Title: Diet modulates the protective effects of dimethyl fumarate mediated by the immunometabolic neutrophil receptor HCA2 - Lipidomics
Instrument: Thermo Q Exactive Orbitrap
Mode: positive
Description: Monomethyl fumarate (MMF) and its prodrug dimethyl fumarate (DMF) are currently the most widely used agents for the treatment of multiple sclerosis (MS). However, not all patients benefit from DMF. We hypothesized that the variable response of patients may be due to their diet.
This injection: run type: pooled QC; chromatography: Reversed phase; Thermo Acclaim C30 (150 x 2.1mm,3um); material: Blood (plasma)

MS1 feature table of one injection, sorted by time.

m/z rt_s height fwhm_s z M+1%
723.510 601 1.1e7 13 - -
570.547 601 7.6e6 13 1 37
1469.014 601 6.2e6 13 1 90
701.409 601 4.8e6 9 - -
625.519 601 4.5e6 12 - -
726.463 601 3.8e6 9 - -
1447.031 601 3.8e6 13 1 102
1495.027 601 3.4e6 16 - -
1473.044 601 2.4e6 16 1 84
844.622 601 2.4e6 13 1 56
805.554 601 1.8e6 27 - -
1460.032 601 1.4e6 13 - -
828.550 601 8.2e5 20 - -
718.575 604 1.3e7 35 1 47
750.544 604 7.7e6 31 1 45
682.539 604 3.4e6 12 1 42
651.535 604 3.3e6 16 1 52
687.495 604 3.0e6 12 - -
886.631 604 2.6e6 16 1 51
609.524 604 2.0e6 12 - -
740.558 604 1.6e6 24 - -
848.537 604 1.3e6 13 - -
429.373 604 1.1e6 12 - -
764.558 607 4.4e6 13 1 48
862.555 607 4.2e6 17 - -
1457.012 607 3.3e6 12 1 110
1435.032 607 2.4e6 9 1 91
768.665 607 2.2e6 14 - -
615.534 607 1.1e6 13 - -
1566.185 610 6.5e6 11 1 101
1540.172 610 5.5e6 14 1 130
1563.198 610 5.1e6 14 - -
1574.151 610 3.3e6 14 1 116
1536.176 610 3.3e6 10 1 98
821.585 610 2.3e6 14 - -
792.552 610 1.8e6 10 1 62
1197.368 610 1.4e6 10 - -
1552.169 614 1.2e7 15 1 110
1582.181 614 8.2e6 15 1 105
874.555 614 6.2e6 15 1 47
822.541 614 4.0e6 15 - -
1600.164 614 3.9e6 21 1 101
1577.161 614 3.2e6 21 - -
810.538 614 3.0e6 38 - -
1590.654 614 2.8e6 18 1 80
785.528 614 2.6e6 18 - -
1595.660 614 2.3e6 25 - -
1603.659 614 2.3e6 18 - -
1534.121 614 2.1e6 18 - -
1198.366 614 2.0e6 18 - -
900.569 614 1.9e6 34 1 61
1626.174 614 1.6e6 22 - -
1211.369 614 1.3e6 18 2 177
813.610 618 1.2e7 25 1 15
1606.186 618 9.3e6 18 1 76
1224.868 618 2.3e6 15 - -
1609.663 618 1.7e6 18 - -
577.519 618 1.7e6 24 - -
1635.159 618 1.3e6 18 - -
1982.944 618 1.2e6 18 - -
811.525 618 1.2e6 25 - -
1640.160 622 1.1e7 15 1 127
1628.199 622 5.9e6 15 1 115
924.570 622 4.4e6 22 - -
1224.368 622 3.8e6 15 - -
1628.663 622 2.8e6 18 1 122
2033.950 622 2.3e6 15 - -
1651.172 622 1.9e6 18 - -
2008.951 622 1.6e6 18 - -
2023.457 622 1.1e6 18 - -
1614.661 622 1.1e6 18 - -
629.550 625 1.2e7 14 1 47
1590.143 625 1.0e7 22 1 116
1565.203 625 5.1e6 18 - -
833.654 625 4.4e6 15 - -
906.605 625 4.0e6 10 - -
1540.129 625 2.1e6 21 - -
1605.665 625 1.7e6 18 - -
1659.136 625 1.7e6 22 - -
1627.182 625 1.4e6 22 - -
1638.153 625 1.2e6 15 - -
1517.130 629 9.4e6 11 1 96
757.622 629 5.2e6 14 - -
1566.143 629 3.4e6 18 1 128
1555.178 629 2.9e6 29 - -
1199.361 629 2.7e6 25 - -
1528.166 629 2.6e6 29 1 106
1996.444 629 1.4e6 22 - -
1968.940 629 1.3e6 22 - -
1586.136 632 9.3e6 18 1 81
1504.168 632 6.4e6 15 1 86
1959.441 632 4.7e6 15 2 121
1530.181 632 4.2e6 18 - -
844.586 632 3.7e6 26 - -
2326.730 632 3.6e6 17 - -
1579.652 632 2.6e6 33 - -
2346.724 632 2.3e6 17 - -
1946.437 632 1.4e6 15 2 158
1611.145 632 1.2e6 32 - -
1531.654 636 1.2e7 13 2 126
